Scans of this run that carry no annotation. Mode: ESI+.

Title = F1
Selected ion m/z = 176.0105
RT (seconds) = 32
M/Z	Relative intensity [%]
78.013	5
85.993	8
86.007	9
86.992	10
95.009	100
95.099	4
95.999	5
101.005	5
104.015	39
105.010	3
116.008	22
125.011	11
137.004	5
142.826	8
146.012	5

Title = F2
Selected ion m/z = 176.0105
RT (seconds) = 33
M/Z	Relative intensity [%]
86.002	17
86.992	6
95.009	100
96.003	14
104.015	29
106.996	6
116.005	36
116.155	7
118.001	5
126.009	9
146.017	8

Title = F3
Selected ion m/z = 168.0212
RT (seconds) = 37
M/Z	Relative intensity [%]
79.004	13
87.021	7
92.992	15
95.019	7
99.014	9
100.000	57
101.009	13
101.998	100
102.993	20
104.001	19
108.019	77
109.007	8
111.001	53
112.000	11
113.004	12
117.025	9
118.011	12
120.983	6
121.985	5
138.019	23
138.991	18
140.001	8
155.023	4

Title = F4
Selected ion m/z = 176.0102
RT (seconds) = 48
M/Z	Relative intensity [%]
86.003	28
87.923	5
95.010	100
95.995	8
104.016	82
109.983	7
116.008	65
118.088	12
121.892	13
125.008	14
146.007	12

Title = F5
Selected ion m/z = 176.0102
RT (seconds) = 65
M/Z	Relative intensity [%]
80.064	4
86.001	56
94.985	5
95.009	100
95.987	7
104.015	9
107.000	8
109.987	7
116.007	20
117.158	9
125.009	17
136.999	11
146.007	13

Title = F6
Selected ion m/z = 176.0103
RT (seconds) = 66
M/Z	Relative intensity [%]
79.020	8
86.005	34
86.994	27
95.011	100
96.004	8
97.003	7
104.014	39
106.010	9
107.004	4
107.991	5
108.008	6
116.006	16
125.011	25
136.949	4

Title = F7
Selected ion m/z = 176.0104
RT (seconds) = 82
M/Z	Relative intensity [%]
77.990	14
86.003	32
86.995	41
95.009	100
104.010	47
110.026	10
116.005	28
125.013	16
136.948	7
138.975	6
146.004	12

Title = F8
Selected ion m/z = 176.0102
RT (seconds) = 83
M/Z	Relative intensity [%]
76.997	16
79.990	10
86.005	5
86.994	6
87.930	11
88.000	10
95.009	100
95.997	22
104.014	88
106.991	7
113.021	9
116.005	35
125.012	9
126.862	3
130.021	8
146.009	16

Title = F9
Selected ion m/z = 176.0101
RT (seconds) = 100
M/Z	Relative intensity [%]
76.998	35
77.974	9
77.990	11
86.002	37
86.994	8
95.010	100
96.011	11
97.001	12
104.015	78
106.999	10
116.007	58
116.033	4
125.013	29
146.009	26
147.005	13

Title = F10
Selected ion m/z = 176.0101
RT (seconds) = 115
M/Z	Relative intensity [%]
76.999	3
86.005	18
86.993	13
87.993	7
94.994	13
95.010	82
95.997	6
99.872	4
104.015	100
104.073	5
107.004	16
108.996	7
116.006	32
116.994	9
117.999	6
120.964	3
125.012	23
137.000	6
146.007	7

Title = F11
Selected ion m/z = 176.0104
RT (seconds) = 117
M/Z	Relative intensity [%]
76.994	3
86.003	19
86.991	6
91.911	4
94.970	6
95.010	100
96.006	7
96.990	6
104.014	56
105.013	9
107.002	5
116.006	34
116.127	7
125.013	7
146.008	9
153.839	3

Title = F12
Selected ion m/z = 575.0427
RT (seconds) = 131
M/Z	Relative intensity [%]
182.998	7
201.004	8
203.067	6
219.018	8
245.078	7
261.011	6
279.025	12
285.030	7
287.004	5
303.021	10
313.006	5
331.012	6
340.997	9
349.025	9
350.021	6
359.008	52
360.017	5
377.019	64
378.026	17
395.028	45
396.031	6
407.133	8
419.005	9
437.022	52
438.024	14
455.035	100
456.035	9
497.025	12

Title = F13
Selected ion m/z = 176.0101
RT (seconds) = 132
M/Z	Relative intensity [%]
72.979	9
79.009	5
86.005	10
86.121	8
87.995	9
95.010	100
96.008	7
97.007	8
104.013	43
107.001	9
111.925	7
116.006	41
117.994	7
125.012	33
146.007	5

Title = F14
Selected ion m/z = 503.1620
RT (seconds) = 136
M/Z	Relative intensity [%]
85.029	2
175.039	43
176.046	4
185.064	2
187.035	4
191.034	3
203.071	33
204.072	5
215.071	2
217.087	9
227.070	22
228.082	2
229.087	5
245.082	100
246.086	18
263.092	15
273.078	14
407.135	22
408.147	6

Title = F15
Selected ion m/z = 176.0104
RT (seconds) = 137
M/Z	Relative intensity [%]
86.004	18
95.009	100
103.997	7
104.015	23
107.991	9
116.006	32
116.050	5
116.993	10
118.000	5
125.012	34
126.011	8
146.005	13

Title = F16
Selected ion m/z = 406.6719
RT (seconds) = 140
M/Z	Relative intensity [%]
136.074	11
164.075	9
190.096	15
202.053	10
211.095	10
231.041	8
238.104	14
252.096	27
266.130	11
267.101	9
281.067	9
284.053	12
286.077	15
327.145	9
348.094	10
349.671	9
353.653	11
354.128	11
371.146	18
375.680	9
376.148	27
376.652	13
383.666	9
384.654	43
385.166	37
397.657	30
398.156	17
406.671	100

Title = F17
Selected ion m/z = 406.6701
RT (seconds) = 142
M/Z	Relative intensity [%]
136.081	9
138.084	11
172.031	12
175.036	10
208.101	13
215.066	11
220.055	13
231.085	33
244.253	14
252.105	10
254.050	12
257.061	9
274.054	13
278.838	11
285.121	12
288.121	14
350.140	11
363.145	10
371.146	10
376.158	11
383.673	12
384.163	11
384.659	38
390.157	11
397.674	14
398.661	11
399.155	11
406.665	100

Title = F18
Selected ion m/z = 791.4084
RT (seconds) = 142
M/Z	Relative intensity [%]
70.063	6
86.094	6
136.080	9
163.071	5
172.073	8
183.149	33
184.151	9
211.146	19
212.104	9
230.113	8
247.099	9
263.131	7
269.128	8
294.186	9
308.165	5
329.213	9
335.136	10
389.150	5
398.161	7
406.671	13
432.198	12
500.246	6
564.250	7
756.370	16
757.364	21
758.362	11
774.386	100
775.383	27

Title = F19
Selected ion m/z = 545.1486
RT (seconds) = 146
M/Z	Relative intensity [%]
131.048	6
159.044	2
187.039	4
189.056	41
190.057	4
201.055	2
203.069	18
204.071	4
212.048	3
215.070	16
216.074	3
217.088	26
218.088	5
227.070	12
228.073	4
245.079	15
246.084	2
273.077	100
274.080	10
291.085	10
292.092	2

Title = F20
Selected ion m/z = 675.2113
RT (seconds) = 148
M/Z	Relative intensity [%]
131.049	8
137.023	13
195.078	4
215.076	2
217.086	5
223.072	2
227.074	3
241.086	100
242.089	14
245.078	3
273.077	18
291.084	3
403.138	4

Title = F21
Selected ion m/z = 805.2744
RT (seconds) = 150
M/Z	Relative intensity [%]
131.049	7
137.023	11
241.086	100
242.090	12
243.090	2
403.140	3

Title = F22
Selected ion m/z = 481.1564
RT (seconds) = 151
M/Z	Relative intensity [%]
103.056	6
109.066	3
117.036	5
131.048	16
132.051	3
136.988	3
137.023	16
155.086	3
156.040	3
161.036	3
165.049	3
169.070	4
173.109	4
195.076	4
209.081	3
213.038	3
213.088	3
217.044	9
223.077	9
226.054	3
231.064	6
241.087	100
242.092	2
273.062	2
374.164	3
404.153	3
405.195	3
449.260	2

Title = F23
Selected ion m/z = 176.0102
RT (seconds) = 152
M/Z	Relative intensity [%]
74.972	7
76.998	15
86.003	33
86.969	4
86.992	3
87.005	5
95.009	100
96.000	8
97.001	2
104.015	33
105.014	9
107.988	4
108.996	5
116.007	18
120.002	6
125.011	18
146.005	3

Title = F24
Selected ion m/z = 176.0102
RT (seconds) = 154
M/Z	Relative intensity [%]
76.992	6
86.003	28
87.998	6
90.984	6
95.009	100
96.001	11
104.014	67
116.002	23
118.004	8
120.965	6
125.010	11
126.009	4
134.943	3
146.009	13

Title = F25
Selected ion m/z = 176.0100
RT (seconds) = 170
M/Z	Relative intensity [%]
74.973	2
77.988	6
81.998	3
85.941	5
86.005	10
86.993	3
95.009	100
95.978	4
95.994	4
96.014	4
104.015	33
107.003	3
107.994	5
108.995	3
116.006	26
117.999	3
118.994	3
125.011	26
126.007	4
136.960	3
146.006	12

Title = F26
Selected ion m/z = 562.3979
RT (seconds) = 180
M/Z	Relative intensity [%]
70.066	4
74.058	5
79.048	3
81.069	3
95.086	4
99.087	3
113.024	9
122.106	3
135.115	3
141.017	11
159.026	9
173.045	8
177.164	3
191.052	5
208.205	5
220.200	4
238.217	9
256.225	4
318.318	12
319.316	4
336.327	39
337.324	7
354.337	30
355.341	5
372.351	7
526.377	3
544.389	10
562.399	100

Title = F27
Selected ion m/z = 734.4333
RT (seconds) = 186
M/Z	Relative intensity [%]
81.069	5
95.087	5
109.100	7
113.023	5
123.119	3
127.039	4
135.115	4
141.018	4
149.134	4
159.031	11
173.046	8
301.295	7
318.315	18
319.309	4
336.328	37
337.331	5
346.315	4
354.339	12
364.324	12
382.333	12
383.340	3
526.380	3
544.388	4
698.407	4
716.400	25
717.393	8
717.421	8
734.438	100

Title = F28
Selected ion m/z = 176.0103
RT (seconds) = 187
M/Z	Relative intensity [%]
72.043	4
76.995	5
77.946	7
86.003	40
86.106	5
86.993	6
95.008	100
96.000	15
100.979	4
104.015	40
105.015	5
107.001	11
108.005	7
116.006	75
116.065	5
124.995	5
125.011	10
137.000	5
146.003	6

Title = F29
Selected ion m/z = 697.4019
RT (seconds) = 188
M/Z	Relative intensity [%]
70.065	7
81.070	14
95.086	5
96.087	5
121.102	8
141.021	43
159.029	58
208.203	15
231.163	5
243.074	5
318.282	5
318.318	56
319.313	17
336.328	56
337.335	18
354.342	19
355.341	5
512.361	15
521.372	9
530.376	6
530.893	5
531.386	10
670.373	10
679.382	6
688.393	27
688.883	8
689.406	12
697.399	100

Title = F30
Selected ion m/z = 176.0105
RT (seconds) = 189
M/Z	Relative intensity [%]
75.017	3
76.997	6
86.004	32
86.994	3
87.008	3
94.932	3
95.009	100
96.002	3
104.014	40
106.999	7
107.999	3
109.982	2
113.013	3
116.006	22
116.137	4
116.993	6
119.036	2
125.013	7
137.000	5
146.009	11

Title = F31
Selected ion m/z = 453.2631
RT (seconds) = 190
M/Z	Relative intensity [%]
93.072	4
98.062	5
105.068	4
107.086	4
109.097	3
119.085	3
121.066	3
131.088	3
133.094	5
135.044	5
140.069	15
145.104	5
151.079	3
158.081	36
165.083	4
186.074	3
187.147	7
198.083	4
204.085	9
215.149	5
218.137	3
233.155	100
234.059	3
234.159	9
241.115	4
244.031	4
436.233	4
437.236	3

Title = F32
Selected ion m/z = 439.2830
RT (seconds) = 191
M/Z	Relative intensity [%]
72.081	7
83.084	5
114.090	16
117.068	13
119.085	7
130.076	7
131.086	49
132.053	7
133.029	63
133.099	6
142.085	11
145.065	7
145.098	16
147.045	14
147.083	9
149.060	14
159.085	8
160.098	10
161.060	33
161.102	12
175.077	15
185.134	9
187.151	11
189.091	8
203.142	9
213.127	11
231.137	100
390.228	23

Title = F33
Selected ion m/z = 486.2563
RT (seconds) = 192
M/Z	Relative intensity [%]
72.080	51
79.009	12
95.040	11
101.057	13
106.064	10
114.092	100
118.025	11
118.085	58
123.123	12
129.068	18
131.084	19
132.092	12
133.029	27
142.084	14
145.103	26
149.061	41
160.097	75
161.062	23
173.093	11
177.090	10
185.132	11
187.154	17
189.097	19
194.096	11
219.144	17
231.059	11
231.139	66
239.029	11

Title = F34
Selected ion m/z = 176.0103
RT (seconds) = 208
M/Z	Relative intensity [%]
71.009	3
76.999	4
85.990	2
86.004	17
86.995	3
94.978	3
95.009	100
96.002	13
97.998	2
99.987	2
104.015	66
106.983	3
108.009	4
116.005	19
117.000	6
125.010	20
129.008	3
137.004	3
146.006	8

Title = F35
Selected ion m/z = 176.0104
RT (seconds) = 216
M/Z	Relative intensity [%]
76.997	7
79.019	5
86.002	69
87.003	15
89.065	3
95.010	100
95.998	22
100.023	13
100.983	8
102.953	9
104.014	77
105.010	5
107.000	7
109.986	5
113.018	7
116.006	92
116.993	8
119.917	3

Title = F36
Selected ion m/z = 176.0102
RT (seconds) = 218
M/Z	Relative intensity [%]
76.999	7
80.011	7
81.878	8
86.004	42
86.989	15
87.005	11
95.008	100
96.004	12
102.943	7
104.015	89
109.097	3
116.006	61
116.987	6
117.929	11
117.998	19
120.961	7
125.006	6
146.004	7

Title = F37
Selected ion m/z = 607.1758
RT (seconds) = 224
M/Z	Relative intensity [%]
83.047	50
93.071	9
107.092	6
109.099	5
121.029	5
143.059	6
149.132	85
155.180	11
173.079	6
175.049	6
195.049	4
205.195	27
209.069	6
213.050	7
215.057	4
221.074	5
222.222	24
227.047	18
227.071	35
228.070	6
241.086	4
281.118	6
316.018	4
327.124	100
353.182	5
455.135	4
501.081	7
503.101	4

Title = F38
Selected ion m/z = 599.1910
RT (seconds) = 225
M/Z	Relative intensity [%]
83.049	50
84.052	19
121.031	6
121.065	5
156.064	5
175.040	7
199.074	4
215.072	9
217.084	4
227.070	67
228.071	7
245.080	14
281.111	7
282.118	5
303.086	5
319.056	8
327.124	100
328.123	14
329.016	5
329.119	4
329.146	5
361.062	8
422.263	7
425.095	12
443.099	4
461.065	6
486.111	6
503.127	45

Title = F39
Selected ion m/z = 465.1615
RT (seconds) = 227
M/Z	Relative intensity [%]
83.049	100
84.050	6
171.043	3
171.081	5
175.040	4
181.064	3
184.053	4
187.077	2
189.055	2
199.039	3
199.075	5
201.054	2
213.055	3
213.095	2
227.071	63
228.073	6
229.087	4
241.088	2
245.079	9
281.123	3
283.130	3
309.115	4
327.046	2
327.123	80
328.127	19

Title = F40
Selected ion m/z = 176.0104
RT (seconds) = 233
M/Z	Relative intensity [%]
77.988	6
86.004	52
86.993	12
89.979	4
90.001	6
95.009	100
97.009	18
104.014	58
105.015	8
116.004	22
117.004	6
118.992	6
138.976	4
146.008	5

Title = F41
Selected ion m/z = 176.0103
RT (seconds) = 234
M/Z	Relative intensity [%]
86.004	59
86.984	7
88.001	8
95.008	100
96.011	10
97.994	9
102.949	6
104.014	54
105.013	9
106.997	9
116.005	35
117.004	7
125.009	17
134.020	9
136.959	6
171.000	4

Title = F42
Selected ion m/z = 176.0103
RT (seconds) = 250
M/Z	Relative intensity [%]
76.998	15
86.006	83
89.917	12
95.010	74
104.001	19
106.999	19
115.944	15
116.006	100
116.032	5
125.003	15
146.002	14

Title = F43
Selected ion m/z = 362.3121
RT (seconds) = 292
M/Z	Relative intensity [%]
71.086	2
72.034	2
78.007	2
79.020	29
85.065	2
88.076	4
102.091	5
116.104	4
141.920	3
152.951	5
193.882	3
225.856	2
230.878	3
270.885	3
283.138	2
284.296	100
285.300	13
335.183	4

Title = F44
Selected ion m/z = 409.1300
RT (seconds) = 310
M/Z	Relative intensity [%]
83.011	7
83.049	100
131.050	9
138.067	11
147.040	11
171.042	8
175.044	22
189.059	9
199.076	15
201.055	9
210.105	10
227.069	84
228.044	7
245.086	11
281.126	11
283.141	9
327.121	58
349.102	31
350.101	6
409.129	50

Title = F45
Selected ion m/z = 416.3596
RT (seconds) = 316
M/Z	Relative intensity [%]
71.080	2
79.020	100
83.086	3
95.087	2
97.075	2
97.102	3
100.074	2
109.103	2
128.106	5
135.118	4
142.124	3
151.146	2
153.129	5
163.147	4
212.200	2
296.332	2
303.305	10
321.318	14
338.343	45
339.345	7

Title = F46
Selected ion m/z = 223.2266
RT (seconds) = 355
M/Z	Relative intensity [%]
81.070	44
82.073	9
91.057	11
93.066	10
94.074	40
95.088	8
103.057	12
105.070	10
107.084	7
109.098	27
110.107	9
119.088	5
120.062	7
122.113	18
123.116	5
124.118	6
126.137	11
129.029	12
149.134	49
150.136	100
151.138	7
205.164	8
206.207	23

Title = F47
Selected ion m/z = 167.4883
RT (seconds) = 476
M/Z	Relative intensity [%]
79.007	14
81.988	12
92.994	11
95.011	15
96.027	19
100.005	12
101.998	100
102.940	12
102.998	17
104.971	14
108.018	52
109.017	27
117.024	15
120.006	14
120.982	20
121.982	9
123.994	12
124.990	11
125.013	12
133.991	21
134.917	10
136.917	12
137.010	13
138.017	31
138.991	28
155.030	12
155.955	57
159.947	20

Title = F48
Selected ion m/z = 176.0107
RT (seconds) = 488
M/Z	Relative intensity [%]
77.000	5
77.990	3
86.004	28
86.045	5
86.120	3
86.993	7
94.974	3
95.010	100
96.001	8
96.999	2
97.993	3
102.955	5
104.015	31
107.001	13
108.994	4
110.026	2
116.007	41
116.066	3
117.005	3
125.014	13
134.979	4
146.009	14
146.163	4
154.973	3

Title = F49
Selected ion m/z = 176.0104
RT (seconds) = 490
M/Z	Relative intensity [%]
77.975	5
78.891	7
86.004	29
86.994	15
87.931	3
87.999	4
91.896	4
93.053	4
95.010	100
95.999	5
104.014	97
106.998	5
116.005	37
116.035	8
116.968	6
116.993	5
120.966	3
125.012	22
134.017	6
146.009	14

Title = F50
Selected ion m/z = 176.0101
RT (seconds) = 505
M/Z	Relative intensity [%]
76.992	6
86.004	30
86.994	41
95.010	100
95.999	29
104.016	20
116.006	39
117.008	6
120.962	3

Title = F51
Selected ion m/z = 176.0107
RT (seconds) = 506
M/Z	Relative intensity [%]
86.004	7
95.008	100
95.056	6
95.099	5
96.007	12
96.897	4
97.959	5
101.134	3
104.012	36
105.004	7
107.002	12
107.990	5
116.006	51
125.013	10

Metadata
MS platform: Maxis II HD Bruker q-TOF
Run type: standard
Material: 7-methoxy-8-(3-methyl-5-oxo-2H-furan-4-yl)chromen-2-one
Project: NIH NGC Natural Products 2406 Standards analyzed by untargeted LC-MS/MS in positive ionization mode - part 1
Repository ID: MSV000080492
